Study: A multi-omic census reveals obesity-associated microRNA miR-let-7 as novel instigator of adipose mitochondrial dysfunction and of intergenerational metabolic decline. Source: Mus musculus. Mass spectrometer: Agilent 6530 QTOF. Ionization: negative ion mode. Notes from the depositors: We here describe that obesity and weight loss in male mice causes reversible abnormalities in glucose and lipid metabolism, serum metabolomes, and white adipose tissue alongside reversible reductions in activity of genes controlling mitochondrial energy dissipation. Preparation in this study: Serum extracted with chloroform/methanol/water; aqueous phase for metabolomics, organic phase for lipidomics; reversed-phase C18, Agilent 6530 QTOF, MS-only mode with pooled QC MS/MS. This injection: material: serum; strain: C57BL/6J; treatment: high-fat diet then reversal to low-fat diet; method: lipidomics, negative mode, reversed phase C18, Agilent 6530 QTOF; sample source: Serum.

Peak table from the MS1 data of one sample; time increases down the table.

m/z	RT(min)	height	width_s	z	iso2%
965.996	9.31	1.7e3	47	-	-
1079.977	9.31	1.3e3	25	-	-
928.834	9.31	1.3e3	9	-	-
1648.988	9.31	1.1e3	11	-	-
1340.985	9.31	1.1e3	18	-	-
203.026	9.32	1.8e3	39	-	-
608.990	9.32	1.7e3	57	-	-
202.028	9.32	1.3e3	6	-	-
403.118	9.32	1.2e3	35	-	-
745.000	9.32	1.1e3	20	-	-
225.014	9.33	1.7e3	20	-	-
363.247	9.34	1.1e3	33	-	-
113.070	9.35	2.9e3	25	-	-
716.043	9.35	1.3e3	9	-	-
499.168	9.35	1.2e3	3	-	-
159.111	9.36	1.2e3	11	-	-
955.023	9.36	1.1e3	33	-	-
282.971	9.36	1.2e3	16	-	-
284.986	9.36	1.1e3	10	-	-
197.046	9.37	2.0e3	2	-	-
159.076	9.37	1.8e3	3	-	-
396.983	9.37	1.1e3	21	-	-
375.177	9.38	1.4e3	40	-	-
240.980	9.38	1.3e3	4	-	-
202.032	9.38	1.3e3	19	-	-
364.975	9.38	1.2e3	6	-	-
234.975	9.38	1.2e3	4	-	-
504.998	9.39	1.9e3	99	-	-
642.994	9.39	1.4e3	61	-	-
531.001	9.40	2.1e3	152	-	-
253.033	9.40	1.6e3	3	-	-
311.167	9.40	1.5e3	92	-	-
523.001	9.41	1.6e3	47	-	-
174.001	9.41	1.9e3	77	-	-
219.004	9.41	1.7e3	33	-	-
366.999	9.41	1.5e3	5	-	-
226.981	9.41	1.2e3	6	-	-
220.998	9.42	1.8e3	22	-	-
225.020	9.42	1.8e3	5	-	-
438.968	9.42	1.5e3	48	-	-
389.025	9.42	1.3e3	20	-	-
238.998	9.43	1.1e3	4	-	-
448.999	9.44	2.1e3	11	-	-
454.116	9.44	1.6e3	87	-	-
150.998	9.44	1.5e3	13	-	-
240.976	9.45	1.5e3	6	-	-
389.999	9.45	1.3e3	11	-	-
383.169	9.46	1.3e3	8	-	-
687.003	9.47	1.2e3	29	-	-
192.958	9.48	1.3e3	18	-	-
352.214	9.48	1.2e3	12	-	-
766.727	9.49	2.5e3	8	-	-
101.017	9.49	1.5e3	6	-	-
195.079	9.49	1.2e3	5	-	-
520.965	9.50	1.7e3	21	-	-
307.025	9.50	1.7e3	16	-	-
958.971	9.50	1.4e3	44	-	-
337.227	9.50	1.4e3	18	-	-
520.908	9.51	2.7e3	16	-	-
656.885	9.51	2.0e3	19	-	-
240.097	9.51	1.4e3	13	-	-
489.283	9.51	1.3e3	18	-	-
767.729	9.51	1.5e3	8	-	-
736.714	9.51	1.2e3	8	-	-
113.070	9.52	3.0e3	19	-	-
155.002	9.52	2.9e3	26	-	-
233.029	9.52	2.5e3	11	-	-
792.858	9.52	2.1e3	11	-	-
301.007	9.52	1.7e3	47	-	-
384.934	9.52	1.3e3	14	-	-
364.977	9.52	1.3e3	6	-	-
605.008	9.52	1.2e3	3	-	-
255.010	9.52	1.1e3	14	-	-
1040.033	9.52	1.1e3	8	-	-
928.837	9.53	1.5e3	10	-	-
241.215	9.54	1.1e3	14	-	-
792.993	9.55	1.2e3	6	-	-
299.141	9.56	1.4e3	7	-	-
155.027	9.56	1.4e3	8	-	-
447.026	9.57	1.7e3	19	-	-
138.019	9.57	1.6e3	50	-	-
499.034	9.57	1.5e3	21	-	-
381.223	9.57	1.3e3	5	-	-
234.973	9.57	1.2e3	5	-	-
796.736	9.58	1.5e3	10	-	-
225.020	9.58	1.5e3	6	-	-
401.137	9.58	1.2e3	3	-	-
379.091	9.58	1.2e3	3	-	-
192.957	9.58	1.2e3	6	-	-
240.097	9.59	1.4e3	17	-	-
522.999	9.60	1.7e3	12	-	-
142.116	9.60	1.1e3	9	-	-
523.004	9.61	1.7e3	5	-	-
134.044	9.61	1.4e3	7	-	-
100.998	9.63	2.3e3	33	-	-
101.018	9.63	1.7e3	10	-	-
181.067	9.63	1.2e3	5	-	-
482.149	9.64	1.7e3	136	-	-
364.976	9.65	1.4e3	7	-	-
374.992	9.65	3.3e3	280	-	-
365.030	9.65	2.0e3	21	-	-
581.029	9.65	1.4e3	7	-	-
238.995	9.65	1.3e3	4	-	-
212.098	9.65	1.2e3	21	-	-
101.002	9.66	2.3e3	7	-	-
297.083	9.66	1.9e3	31	-	-
301.009	9.66	1.5e3	17	-	-
337.229	9.66	1.3e3	13	-	-
102.934	9.66	1.1e3	13	-	-
155.003	9.67	2.9e3	4	-	-
284.987	9.67	1.2e3	6	-	-
157.082	9.67	1.2e3	5	-	-
382.011	9.68	2.6e3	102	-	-
179.056	9.68	1.8e3	13	-	-
449.000	9.69	2.3e3	34	-	-
160.058	9.69	1.3e3	10	-	-
375.176	9.69	1.3e3	15	-	-
301.004	9.70	1.4e3	3	-	-
381.228	9.70	1.1e3	8	-	-
202.030	9.70	1.2e3	7	-	-
223.138	9.71	3.2e3	3	-	-
358.996	9.71	2.2e3	35	-	-
423.131	9.71	1.5e3	22	-	-
219.008	9.71	1.3e3	10	-	-
581.016	9.71	1.2e3	3	-	-
159.110	9.71	1.2e3	11	-	-
179.057	9.72	1.9e3	9	-	-
150.997	9.73	1.3e3	22	-	-
155.000	9.74	2.5e3	13	-	-
401.135	9.74	1.4e3	26	-	-
724.995	9.74	1.3e3	63	-	-
375.178	9.74	1.2e3	5	-	-
553.024	9.74	1.1e3	6	-	-
288.013	9.75	1.9e3	11	-	-
240.978	9.75	1.7e3	22	-	-
403.121	9.75	1.3e3	10	-	-
182.987	9.75	1.3e3	23	-	-
465.013	9.75	1.1e3	31	-	-
560.991	9.75	1.4e3	72	-	-
269.243	9.75	1.2e3	6	-	-
397.224	9.75	1.2e3	31	-	-
219.004	9.76	1.7e3	4	-	-
299.142	9.76	1.5e3	4	-	-
415.304	9.76	1.4e3	105	-	-
767.729	9.76	1.2e3	9	-	-
198.974	9.77	1.5e3	57	-	-
367.003	9.77	1.2e3	10	-	-
192.958	9.77	1.1e3	29	-	-
499.025	9.77	1.1e3	4	-	-
1037.001	9.78	1.6e3	83	-	-
810.752	9.79	2.2e3	9	1	27
786.707	9.79	1.3e3	12	-	-
225.019	9.80	1.9e3	8	-	-
155.004	9.80	2.7e3	6	-	-
766.726	9.80	2.1e3	10	-	-
356.967	9.80	1.5e3	6	-	-
750.731	9.81	1.8e3	9	-	-
489.285	9.81	1.3e3	11	-	-
389.022	9.81	1.2e3	4	-	-
466.309	9.81	1.2e3	48	-	-
321.000	9.84	2.8e3	54	-	-
220.997	9.84	1.7e3	12	-	-
440.998	9.84	1.9e3	53	-	-
340.123	9.84	1.6e3	67	-	-
146.970	9.84	1.3e3	51	-	-
1176.781	9.85	1.7e3	94	-	-
288.011	9.86	1.8e3	6	-	-
195.081	9.86	1.2e3	6	-	-
421.153	9.87	1.8e3	9	-	-
219.005	9.87	1.7e3	11	-	-
226.979	9.87	1.4e3	26	-	-
581.028	9.89	1.5e3	9	-	-
487.302	9.89	1.3e3	25	-	-
447.027	9.89	2.2e3	22	-	-
403.115	9.89	1.1e3	12	-	-
203.027	9.90	1.8e3	8	-	-
423.127	9.91	1.5e3	7	-	-
364.975	9.92	1.5e3	14	-	-
302.999	9.92	1.3e3	66	-	-
325.182	9.92	1.2e3	40	-	-
430.155	9.92	1.2e3	31	-	-
159.077	9.93	1.9e3	14	-	-
101.004	9.93	1.8e3	3	-	-
523.001	9.93	1.7e3	43	-	-
301.004	9.93	1.4e3	5	-	-
745.000	9.93	1.3e3	39	-	-
387.186	9.94	1.7e3	6	-	-
195.085	9.94	1.2e3	3	-	-
403.119	9.94	1.2e3	6	-	-
274.961	9.94	1.1e3	13	-	-
499.034	9.94	1.5e3	17	-	-
238.997	9.94	1.4e3	19	-	-
130.943	9.94	1.3e3	50	-	-
197.048	9.95	2.6e3	45	-	-
225.995	9.95	1.4e3	18	-	-
1037.011	9.95	1.4e3	6	-	-
299.143	9.95	1.4e3	7	-	-
234.976	9.95	1.3e3	29	-	-
489.286	9.95	1.2e3	12	-	-
284.987	9.95	1.1e3	10	-	-
225.017	9.96	1.8e3	8	-	-
489.282	9.96	1.5e3	48	-	-
301.008	9.96	1.5e3	12	-	-
173.999	9.97	1.5e3	3	-	-
531.007	9.97	1.4e3	6	-	-
390.000	9.97	1.2e3	19	-	-
182.989	9.97	1.1e3	12	-	-
253.031	9.98	2.0e3	70	-	-
376.100	9.99	2.1e3	62	-	-
456.021	9.99	1.1e3	20	-	-
240.978	9.99	1.5e3	24	-	-
529.021	9.99	1.2e3	9	-	-
337.226	9.99	1.2e3	5	-	-
113.070	10.00	3.0e3	14	-	-
307.027	10.00	1.8e3	25	-	-
226.981	10.00	1.3e3	4	-	-
464.134	10.00	1.2e3	29	-	-
325.181	10.00	1.2e3	8	-	-
487.305	10.00	1.1e3	7	-	-
780.739	10.01	1.4e3	9	1	-
240.100	10.01	1.4e3	4	-	-
792.023	10.01	1.1e3	32	-	-
605.002	10.02	1.5e3	56	-	-
159.110	10.03	1.2e3	6	-	-
1648.987	10.03	1.1e3	24	-	-
367.005	10.03	1.1e3	3	-	-
833.009	10.04	1.5e3	52	-	-
155.000	10.04	2.7e3	6	-	-
156.026	10.04	1.1e3	15	-	-
288.013	10.05	1.9e3	4	-	-
499.030	10.05	1.5e3	6	-	-
198.974	10.05	1.5e3	19	-	-
226.977	10.05	1.2e3	5	-	-
423.127	10.06	1.5e3	5	-	-
1036.999	10.06	1.4e3	8	-	-
389.028	10.07	1.4e3	8	-	-
142.117	10.07	1.3e3	6	-	-
1080.942	10.07	1.2e3	12	-	-
217.121	10.08	2.6e3	4	-	-
422.994	10.08	1.3e3	44	-	-
101.000	10.09	2.2e3	13	-	-
364.976	10.09	1.7e3	16	-	-
366.994	10.09	1.4e3	5	-	-
1020.891	10.09	1.5e3	7	1	-
340.123	10.09	1.4e3	12	-	-
309.173	10.10	2.3e3	130	-	-
297.082	10.10	1.8e3	17	-	-
593.019	10.11	1.4e3	46	-	-
1046.897	10.12	1.6e3	7	-	-
307.996	10.12	1.2e3	3	-	-
219.005	10.13	1.6e3	20	-	-
146.969	10.13	1.2e3	8	-	-
447.030	10.14	2.0e3	7	-	-
159.077	10.14	2.0e3	8	-	-
288.011	10.14	1.9e3	4	-	-
299.143	10.14	1.5e3	7	-	-
1047.903	10.14	1.4e3	5	-	-
288.018	10.15	2.0e3	5	-	-
520.906	10.15	1.9e3	15	-	-
1109.920	10.15	1.3e3	6	1	-
367.002	10.15	1.2e3	3	-	-
499.168	10.15	1.2e3	25	-	-
1106.926	10.15	1.1e3	7	-	-
1037.008	10.16	1.8e3	4	-	-
806.994	10.16	1.4e3	125	-	-
311.166	10.17	1.4e3	16	-	-
687.006	10.17	1.3e3	23	-	-
203.027	10.18	1.8e3	20	-	-
319.229	10.18	1.2e3	104	-	-
301.005	10.18	1.2e3	3	-	-
403.116	10.18	1.2e3	15	-	-
155.003	10.18	3.1e3	13	-	-
276.992	10.18	2.5e3	34	-	-
1079.975	10.18	1.2e3	9	-	-
220.999	10.19	1.8e3	32	-	-
499.032	10.19	1.4e3	7	-	-
401.135	10.19	1.2e3	7	-	-
396.984	10.19	1.2e3	8	-	-
379.089	10.19	1.1e3	7	-	-
197.047	10.20	2.8e3	6	-	-
340.119	10.20	1.4e3	3	-	-
792.026	10.20	1.2e3	17	-	-
465.014	10.21	1.4e3	13	-	-
449.002	10.22	1.9e3	15	-	-
423.127	10.22	1.3e3	8	-	-
499.172	10.22	1.3e3	7	-	-
274.962	10.22	1.3e3	21	-	-
181.069	10.22	1.2e3	4	-	-
203.029	10.23	1.5e3	5	-	-
238.996	10.23	1.3e3	8	-	-
827.002	10.23	1.2e3	19	-	-
627.213	10.23	1.1e3	3	-	-
139.006	10.23	1.1e3	23	-	-
520.953	10.23	1.6e3	3	-	-
150.998	10.23	1.4e3	53	-	-
1036.998	10.23	1.4e3	6	-	-
159.110	10.23	1.2e3	8	-	-
202.030	10.24	1.7e3	14	-	-
854.997	10.24	1.2e3	48	-	-
192.958	10.24	1.1e3	17	-	-
794.759	10.25	1.8e3	8	1	-
174.001	10.25	1.7e3	54	-	-
195.083	10.25	1.4e3	9	-	-
421.157	10.26	1.6e3	33	-	-
745.015	10.26	1.2e3	6	-	-
483.141	10.26	1.2e3	27	-	-
529.021	10.26	1.1e3	7	1	-
389.024	10.27	1.6e3	6	-	-
663.019	10.27	1.1e3	6	-	-
389.028	10.28	1.6e3	13	-	-
142.115	10.28	1.3e3	4	-	-
838.784	10.28	1.3e3	7	-	-
711.011	10.28	1.1e3	16	-	-
225.018	10.30	2.0e3	14	-	-
908.993	10.30	1.2e3	8	-	-
382.133	10.30	1.1e3	32	-	-
520.966	10.31	1.9e3	6	-	-
892.829	10.31	1.4e3	8	1	-
146.973	10.31	1.3e3	16	-	-
340.123	10.32	1.6e3	29	-	-
745.004	10.32	1.3e3	11	-	-
356.965	10.33	1.6e3	47	-	-
225.995	10.33	1.5e3	16	-	-
499.166	10.33	1.2e3	6	-	-
269.244	10.33	1.1e3	5	-	-
859.007	10.34	1.1e3	43	-	-
383.172	10.35	1.5e3	59	-	-
401.132	10.35	1.3e3	9	-	-
146.968	10.36	1.3e3	10	-	-
225.021	10.37	1.9e3	7	-	-
403.118	10.38	1.3e3	9	-	-
487.302	10.38	1.2e3	35	-	-
138.019	10.38	1.2e3	44	-	-
203.028	10.38	1.8e3	7	-	-
423.127	10.38	1.4e3	4	-	-
227.199	10.38	1.2e3	16	-	-
422.130	10.40	3.3e3	281	-	-
389.023	10.40	1.6e3	5	-	-
171.097	10.40	1.2e3	9	-	-
421.155	10.41	1.9e3	23	-	-
1340.987	10.41	1.3e3	33	-	-
195.084	10.41	1.1e3	6	-	-
520.908	10.42	2.5e3	3	-	-
299.145	10.42	1.8e3	7	-	-
113.070	10.42	3.0e3	24	-	-
792.858	10.42	2.2e3	13	-	-
520.962	10.42	1.9e3	10	-	-
1037.006	10.42	1.8e3	18	-	-
656.884	10.42	1.7e3	28	-	-
384.934	10.42	1.6e3	10	-	-
928.835	10.42	1.3e3	32	-	-
605.007	10.42	1.3e3	4	-	-
961.038	10.42	1.2e3	12	-	-
198.975	10.43	1.6e3	26	-	-
238.995	10.44	1.3e3	8	-	-
319.229	10.45	1.3e3	8	-	-
302.998	10.45	1.2e3	3	-	-
219.006	10.46	1.7e3	15	-	-
745.015	10.46	1.2e3	7	-	-
155.004	10.47	2.9e3	9	-	-
358.996	10.47	2.4e3	74	-	-
179.056	10.47	1.7e3	38	-	-
309.175	10.47	1.7e3	4	-	-
195.080	10.47	1.3e3	6	-	-
142.115	10.47	1.3e3	10	-	-
766.980	10.48	1.3e3	108	-	-
611.008	10.48	1.1e3	12	-	-
283.028	10.49	3.2e3	3	-	-
203.028	10.49	1.7e3	4	-	-
155.028	10.49	1.6e3	9	-	-
1048.924	10.49	1.4e3	5	1	-
308.002	10.49	1.2e3	16	-	-
155.000	10.50	3.0e3	15	-	-
446.205	10.50	1.7e3	3	-	-
311.166	10.50	1.5e3	13	-	-
581.033	10.50	1.4e3	13	-	-
958.973	10.50	1.4e3	60	-	-
375.180	10.50	1.3e3	10	-	-
160.059	10.50	1.2e3	15	-	-
202.029	10.51	1.5e3	6	-	-
520.956	10.52	1.6e3	6	-	-
465.013	10.52	1.4e3	61	-	-
303.003	10.52	1.1e3	3	-	-
181.068	10.52	1.3e3	2	-	-
447.020	10.55	1.9e3	8	-	-
471.027	10.55	1.3e3	34	-	-
499.168	10.55	1.1e3	13	-	-
403.122	10.55	1.1e3	8	-	-
365.029	10.56	2.3e3	58	-	-
113.988	10.56	2.3e3	223	-	-
478.988	10.56	1.7e3	105	-	-
299.141	10.56	1.5e3	2	-	-
396.985	10.56	1.2e3	58	-	-
226.979	10.57	1.5e3	49	-	-
401.135	10.57	1.3e3	17	-	-
745.005	10.57	1.2e3	4	-	-
547.014	10.57	1.1e3	16	-	-
375.176	10.58	1.4e3	49	-	-
352.212	10.58	1.3e3	43	-	-
612.309	10.58	1.1e3	27	-	-
